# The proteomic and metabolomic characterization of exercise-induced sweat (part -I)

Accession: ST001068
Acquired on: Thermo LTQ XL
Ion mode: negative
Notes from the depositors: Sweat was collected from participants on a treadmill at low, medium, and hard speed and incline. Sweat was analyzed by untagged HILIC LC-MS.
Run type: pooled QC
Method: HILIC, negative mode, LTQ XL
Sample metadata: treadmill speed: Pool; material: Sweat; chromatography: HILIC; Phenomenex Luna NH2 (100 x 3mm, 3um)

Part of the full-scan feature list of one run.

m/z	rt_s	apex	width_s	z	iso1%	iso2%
121.030	2	3.1e4	8	-	-	-
121.030	12	2.9e4	12	-	-	-
186.806	19	3.0e4	3	-	-	-
186.799	23	3.1e4	3	-	-	-
121.030	24	3.2e4	2	-	-	-
186.821	26	2.2e4	2	-	-	-
193.054	28	3.5e4	13	-	-	-
121.030	31	3.0e4	5	-	-	-
129.056	31	3.4e4	21	-	-	-
128.960	32	3.6e4	7	-	-	-
310.178	33	3.8e4	1	-	-	-
293.180	33	1.9e5	2	-	-	-
309.175	33	2.7e5	2	-	-	-
279.163	33	7.4e4	2	-	-	-
353.201	34	1.0e5	2	-	-	-
267.142	34	8.7e4	1	-	-	-
265.149	34	2.1e6	2	1	14	-
251.133	34	6.5e4	1	-	-	-
187.042	34	2.3e6	2	1	6	-
186.046	34	5.7e5	2	-	-	-
138.020	35	2.6e4	1	-	-	-
339.200	36	8.6e4	1	-	-	-
325.185	36	2.0e5	2	1	16	-
293.176	36	5.7e4	1	-	-	-
126.905	36	4.4e4	3	-	-	-
311.169	36	3.3e5	2	1	19	-
297.154	37	2.1e5	2	1	18	-
391.234	37	2.1e5	1	1	27	-
329.233	37	6.9e4	1	-	-	-
363.203	38	8.1e4	2	-	-	-
184.073	38	1.5e5	1	-	-	-
137.010	38	3.2e4	2	-	-	-
335.172	38	1.4e5	1	-	-	-
128.960	38	3.3e4	2	-	-	-
112.986	39	1.0e6	2	-	-	-
201.114	39	1.0e5	1	-	-	-
158.992	39	5.8e4	1	-	-	-
187.098	39	1.3e5	1	-	-	-
132.869	39	7.3e4	1	-	-	-
134.865	39	6.6e4	1	-	-	-
110.976	39	1.7e5	3	-	-	-
211.061	39	5.3e4	1	-	-	-
179.058	40	5.0e4	2	-	-	-
115.004	40	4.9e4	3	-	-	-
267.121	41	3.7e4	3	-	-	-
124.984	41	9.1e4	2	-	-	-
146.966	41	2.2e5	3	-	-	-
107.994	41	9.4e4	3	-	-	-
165.020	42	4.4e4	3	-	-	-
100.961	43	2.6e4	3	-	-	-
133.992	44	4.0e4	3	-	-	-
204.125	44	6.9e4	4	-	-	-
250.130	44	6.1e4	6	-	-	-
128.960	44	3.7e4	4	-	-	-
137.036	47	1.7e6	3	-	-	-
145.051	47	3.3e4	1	-	-	-
272.945	47	6.1e4	5	-	-	-
138.039	47	1.1e5	3	-	-	-
216.962	48	2.6e5	2	-	-	-
218.961	48	2.4e5	2	-	-	-
200.032	48	4.0e4	2	-	-	-
143.036	48	7.2e4	2	-	-	-
126.923	48	2.6e5	3	-	-	-
270.947	48	7.3e4	4	-	-	-
117.020	48	3.5e4	1	-	-	-
137.025	49	2.7e5	5	-	-	-
124.925	49	2.7e5	3	-	-	-
166.016	51	2.1e4	2	-	-	-
189.057	51	5.2e4	1	-	-	-
128.960	51	3.3e4	2	-	-	-
103.004	51	9.4e4	3	-	-	-
226.996	51	4.2e4	2	-	-	-
186.797	51	2.4e4	1	-	-	-
157.015	52	9.3e5	5	1	6	-
113.025	52	6.3e5	5	1	6	-
131.036	52	2.4e5	2	-	-	-
144.993	52	2.8e4	2	-	-	-
117.056	53	3.4e5	3	-	-	-
257.070	53	1.2e5	6	-	-	-
135.031	53	6.4e4	4	-	-	-
193.054	53	5.8e4	5	-	-	-
127.015	53	2.9e4	2	-	-	-
163.062	53	2.9e4	3	-	-	-
247.041	53	5.3e4	4	-	-	-
129.056	53	3.4e5	5	-	-	-
137.010	53	3.4e4	2	-	-	-
106.042	54	3.0e5	6	-	-	-
100.961	54	7.7e4	8	-	-	-
115.041	55	4.1e5	3	-	-	-
209.067	55	1.1e5	3	-	-	-
199.039	55	8.3e4	4	-	-	-
171.067	55	4.3e4	2	-	-	-
117.020	56	3.8e6	2	1	4	-
147.030	57	3.3e4	1	-	-	-
121.030	57	2.5e4	4	-	-	-
144.993	57	2.6e4	3	-	-	-
137.025	58	2.9e4	2	-	-	-
186.808	58	3.5e4	2	-	-	-
103.041	60	1.2e5	3	-	-	-
128.960	60	3.3e4	6	-	-	-
121.030	60	2.2e4	3	-	-	-
186.800	61	2.3e4	1	-	-	-
202.109	62	5.7e4	5	-	-	-
166.015	63	2.2e4	2	-	-	-
186.808	63	3.5e4	1	-	-	-
100.961	64	4.1e4	4	-	-	-
151.027	64	3.3e4	3	-	-	-
121.030	64	2.4e4	2	-	-	-
205.024	67	6.1e4	2	-	-	-
183.042	67	1.1e6	3	-	-	-
139.040	67	2.5e4	2	-	-	-
137.036	68	9.4e6	3	1	6	-
184.045	68	7.0e4	4	-	-	-
188.046	68	1.1e5	3	-	-	-
186.046	69	3.6e5	3	-	-	-
173.013	69	4.4e5	3	-	-	-
175.010	69	1.5e5	3	-	-	-
221.013	70	1.8e5	2	-	-	-
188.094	70	1.2e5	2	-	-	-
247.041	70	1.1e5	2	-	-	-
133.015	71	8.0e4	3	-	-	-
117.020	71	1.1e5	2	-	-	-
227.068	71	7.9e5	3	-	-	-
135.031	71	1.4e7	4	-	-	-
179.057	71	6.9e6	2	1	8	1
197.808	71	3.4e5	2	-	-	-
195.812	72	3.7e5	2	-	-	-
199.806	72	1.6e5	3	-	-	-
136.034	72	6.2e5	3	-	-	-
125.002	72	5.8e6	4	1	2	31
187.043	72	2.3e6	2	-	-	-
186.046	73	4.3e5	2	-	-	-
133.015	74	1.0e5	8	-	-	-
117.020	74	9.7e4	15	-	-	-
138.039	76	5.9e4	4	-	-	-
193.980	78	4.4e4	2	-	-	-
186.797	78	4.0e4	2	-	-	-
127.943	78	2.9e4	2	-	-	-
173.013	78	2.5e5	8	-	-	-
175.010	78	8.8e4	4	-	-	-
128.978	79	3.4e4	3	-	-	-
127.944	82	4.7e4	4	-	-	-
250.976	82	3.5e4	3	-	-	-
142.973	82	4.1e5	9	-	-	-
125.947	82	1.3e5	7	-	-	-
195.977	82	1.0e5	5	-	-	-
303.979	82	5.2e4	7	-	-	-
197.973	82	4.8e4	6	-	-	-
215.033	83	3.1e5	6	-	-	-
217.030	83	9.7e4	6	-	-	-
193.980	83	7.9e4	6	-	-	-
303.982	83	5.8e4	2	-	-	-
354.986	83	5.4e4	6	-	-	-
106.923	83	5.3e4	7	-	-	-
126.981	84	8.3e4	6	-	-	-
107.994	84	5.3e4	8	-	-	-
144.971	84	1.5e5	8	-	-	-
123.950	84	1.1e5	7	-	-	-
407.989	84	6.3e4	4	-	-	-
108.920	84	5.7e4	6	-	-	-
140.976	84	5.1e5	8	-	-	-
356.983	84	6.2e4	5	-	-	-
301.982	84	6.0e4	1	-	-	-
409.986	84	4.7e4	5	-	-	-
116.004	84	3.1e4	2	-	-	-
247.042	85	7.8e4	9	-	-	-
248.081	85	5.0e4	1	-	-	-
128.978	85	2.2e4	1	-	-	-
128.036	86	9.4e4	11	-	-	-
277.097	86	4.2e4	2	-	-	-
117.997	86	3.9e4	1	-	-	-
102.957	86	3.2e4	4	-	-	-
130.052	86	3.1e4	2	-	-	-
133.015	87	6.5e5	4	-	-	-
241.120	87	5.2e4	3	-	-	-
231.032	87	4.4e4	3	-	-	-
138.039	87	4.4e4	4	-	-	-
135.030	87	4.4e5	16	-	-	-
179.057	87	4.8e4	6	-	-	-
187.042	87	2.6e5	4	-	-	-
115.004	88	4.1e4	4	-	-	-
186.046	88	5.8e4	5	-	-	-
183.042	89	6.7e4	9	-	-	-
160.062	89	1.3e5	2	-	-	-
257.070	89	4.4e4	1	-	-	-
249.039	90	2.7e4	2	-	-	-
117.020	93	3.1e4	8	-	-	-
138.039	94	2.9e4	4	-	-	-
137.009	94	2.6e4	3	-	-	-
121.030	94	3.6e4	3	-	-	-
263.081	95	8.2e4	4	-	-	-
227.104	96	2.4e5	3	-	-	-
113.000	98	2.3e4	2	-	-	-
100.962	100	3.5e4	13	-	-	-
183.041	103	2.5e4	2	-	-	-
186.818	103	2.5e4	1	-	-	-
121.030	104	2.6e4	1	-	-	-
175.025	105	3.3e5	3	-	-	-
186.826	105	2.1e4	1	-	-	-
128.960	106	2.5e4	1	-	-	-
187.043	106	3.1e4	2	-	-	-
186.796	107	3.0e4	3	-	-	-
121.030	108	2.5e4	2	-	-	-
190.072	108	3.0e4	3	-	-	-
187.043	111	3.8e4	2	-	-	-
186.807	112	3.6e4	1	-	-	-
166.015	112	2.6e4	2	-	-	-
247.042	113	3.6e4	7	-	-	-
146.047	113	3.2e4	1	-	-	-
193.054	114	2.8e4	3	-	-	-
186.816	114	2.8e4	2	-	-	-
186.801	115	2.3e4	2	-	-	-
129.056	116	4.4e4	32	-	-	-
121.030	116	2.2e4	3	-	-	-
186.807	117	2.5e4	2	-	-	-
145.015	118	7.8e4	3	-	-	-
247.042	120	3.8e4	3	-	-	-
105.020	120	4.3e4	4	-	-	-
166.016	121	2.6e4	2	-	-	-
121.031	121	2.6e4	2	-	-	-
128.960	122	3.1e4	5	-	-	-
121.030	125	2.7e4	2	-	-	-
186.811	125	3.0e4	2	-	-	-
129.056	128	3.7e4	3	-	-	-
186.806	129	3.9e4	2	-	-	-
128.960	129	2.9e4	5	-	-	-
186.823	129	3.1e4	1	-	-	-
247.042	130	4.8e4	4	-	-	-
121.030	131	2.8e4	1	-	-	-
124.008	131	1.1e5	5	-	-	-
129.056	131	3.7e4	21	-	-	-
247.042	133	5.2e4	7	-	-	-
121.030	133	2.3e4	2	-	-	-
166.016	135	2.2e4	1	-	-	-
128.960	136	2.9e4	4	-	-	-
186.804	139	3.4e4	1	-	-	-
146.046	140	1.9e5	4	-	-	-
128.961	141	2.7e4	1	-	-	-
137.010	143	3.2e4	3	-	-	-
166.016	143	2.5e4	1	-	-	-
128.960	145	3.3e4	3	-	-	-
186.808	146	2.7e4	2	-	-	-
193.055	146	2.9e4	5	-	-	-
199.073	146	3.6e4	3	-	-	-
186.797	148	2.6e4	3	-	-	-
128.960	148	2.2e4	2	-	-	-
128.960	150	3.1e4	2	-	-	-
186.815	151	2.6e4	5	-	-	-
167.022	152	1.1e5	5	-	-	-
129.056	155	3.3e4	6	-	-	-
121.030	156	2.5e4	1	-	-	-
166.015	156	2.7e4	2	-	-	-
186.814	158	2.9e4	3	-	-	-
247.042	162	1.5e5	7	-	-	-
193.054	162	7.4e4	4	-	-	-
257.070	163	1.4e5	6	-	-	-
121.030	163	2.9e4	3	-	-	-
128.960	163	3.3e4	5	-	-	-
211.064	163	2.8e4	2	-	-	-
129.056	163	3.8e4	11	-	-	-
249.038	164	5.8e4	7	-	-	-
174.099	165	3.9e4	5	-	-	-
340.108	166	8.9e4	13	-	-	-
128.960	166	2.4e4	3	-	-	-
174.100	167	3.2e4	1	-	-	-
121.030	168	2.8e4	3	-	-	-
130.040	171	1.2e5	6	-	-	-
133.015	171	3.9e4	11	-	-	-
257.079	171	1.1e6	5	1	9	-
279.060	171	1.3e5	6	-	-	-
128.036	172	2.2e7	7	-	-	-
164.013	172	1.0e5	11	-	-	-
100.961	172	6.6e4	14	-	-	-
186.804	172	4.2e4	4	-	-	-
196.024	172	7.9e4	7	-	-	-
186.822	173	3.3e4	1	-	-	-
129.039	174	1.2e6	7	-	-	-
174.041	174	8.9e5	7	1	8	-
134.050	174	5.9e4	6	-	-	-
128.019	174	7.4e4	1	-	-	-
137.036	175	1.3e5	7	-	-	-
229.085	176	2.8e4	2	-	-	-
249.038	179	3.0e4	2	-	-	-
247.042	180	5.8e4	4	-	-	-
129.056	182	4.2e4	12	-	-	-
193.053	183	3.6e4	2	-	-	-
186.815	186	3.0e4	2	-	-	-
121.030	188	2.7e4	3	-	-	-
186.784	191	2.3e4	2	-	-	-
121.030	192	2.4e4	1	-	-	-
247.042	195	7.8e4	9	-	-	-
193.054	197	5.7e4	7	-	-	-
154.058	197	8.4e4	6	-	-	-
174.041	203	2.6e4	3	-	-	-
186.807	204	3.3e4	2	-	-	-
166.015	205	3.2e4	2	-	-	-
100.961	208	4.9e4	11	-	-	-
129.039	210	3.7e4	5	-	-	-
247.042	211	8.0e4	4	-	-	-
249.039	212	3.2e4	4	-	-	-
257.070	212	1.3e5	6	-	-	-
193.054	212	6.0e4	7	-	-	-
186.796	212	3.2e4	2	-	-	-
129.039	214	2.3e4	1	-	-	-
166.015	215	2.3e4	2	-	-	-
129.039	216	3.3e4	3	-	-	-
121.030	218	2.3e4	3	-	-	-
118.931	222	3.6e4	2	-	-	-
172.987	223	3.1e4	2	-	-	-
130.958	226	3.2e5	23	-	-	-
296.883	226	2.2e5	17	-	-	-
380.844	226	7.1e4	10	-	-	-
128.960	226	4.4e6	23	-	-	-
212.922	226	4.1e5	19	-	-	-
298.881	227	4.6e4	14	-	-	-
137.036	227	3.3e4	5	-	-	-
215.068	228	5.6e4	4	-	-	-
129.963	230	9.7e4	22	-	-	-
118.931	231	4.0e4	9	-	-	-
172.986	232	3.6e4	7	-	-	-
214.919	232	6.8e4	18	-	-	-
137.036	233	3.3e4	1	-	-	-
186.808	234	2.9e4	2	-	-	-
137.010	234	2.5e4	4	-	-	-
137.036	235	3.1e4	1	-	-	-
172.987	238	2.8e4	2	-	-	-
298.881	238	4.2e4	2	-	-	-
121.030	240	3.3e4	1	-	-	-
214.919	245	3.2e4	2	-	-	-
121.030	245	2.9e4	8	-	-	-
274.056	245	7.1e4	7	-	-	-
264.029	246	4.3e4	7	-	-	-
296.881	248	3.3e4	2	-	-	-
137.036	248	3.5e4	15	-	-	-
127.015	249	2.2e4	2	-	-	-
186.809	251	2.8e4	3	-	-	-
186.818	253	2.6e4	3	-	-	-
137.037	255	2.5e4	2	-	-	-
257.070	263	3.7e4	13	-	-	-
121.030	266	2.8e4	7	-	-	-
196.948	267	4.1e4	3	-	-	-
129.056	268	3.7e4	13	-	-	-
102.957	268	3.4e4	6	-	-	-
186.804	269	3.8e4	2	-	-	-
186.817	271	3.9e4	1	-	-	-
249.965	272	8.3e4	10	-	-	-
317.951	273	4.9e4	2	-	-	-
112.986	274	1.4e7	20	1	2	-
180.974	274	2.1e6	18	1	4	-
248.961	274	1.5e6	17	-	-	-
452.923	274	2.8e5	14	-	-	-
157.012	275	8.6e4	14	-	-	-
316.949	275	7.2e5	16	-	-	-
384.936	275	3.8e5	14	-	-	-
520.911	276	1.3e5	14	-	-	-
114.990	276	1.1e5	18	-	-	-
186.797	276	4.9e4	2	-	-	-
317.951	277	3.8e4	2	-	-	-
128.036	277	4.8e4	2	-	-	-
112.973	278	5.4e4	2	-	-	-
113.001	281	4.2e4	1	-	-	-
129.056	282	3.0e4	4	-	-	-
137.010	282	3.5e4	2	-	-	-
186.811	283	3.7e4	3	-	-	-
520.908	285	5.3e4	2	-	-	-
128.036	290	4.0e4	3	-	-	-
112.996	290	3.6e4	3	-	-	-
129.056	291	3.1e4	5	-	-	-
121.030	294	2.8e4	3	-	-	-
128.035	294	2.9e4	2	-	-	-
186.817	295	3.1e4	4	-	-	-
128.036	298	3.1e4	4	-	-	-
121.030	299	3.3e4	2	-	-	-
166.016	303	2.2e4	1	-	-	-
129.056	303	3.9e4	10	-	-	-
186.805	303	3.1e4	2	-	-	-
128.036	305	3.5e4	2	-	-	-
121.030	306	2.8e4	6	-	-	-
128.960	306	1.3e5	40	-	-	-
257.069	307	2.9e4	2	-	-	-
121.030	309	3.6e4	4	-	-	-
128.036	313	3.8e4	10	-	-	-
186.804	315	2.8e4	3	-	-	-
128.036	319	3.2e4	3	-	-	-
121.030	320	3.5e4	7	-	-	-
121.030	324	3.7e4	5	-	-	-
257.070	326	1.2e5	5	-	-	-
193.054	326	6.0e4	4	-	-	-
211.065	326	2.7e4	2	-	-	-
129.056	327	4.0e4	29	-	-	-
248.961	327	3.1e4	2	-	-	-
118.051	327	2.0e5	20	-	-	-
128.036	327	4.2e4	11	-	-	-
123.062	328	9.0e4	21	-	-	-
186.809	329	3.0e4	2	-	-	-
248.961	332	2.8e4	2	-	-	-
137.009	332	2.3e4	4	-	-	-
186.802	335	3.7e4	2	-	-	-
257.070	336	3.2e4	6	-	-	-
166.015	337	3.3e4	3	-	-	-
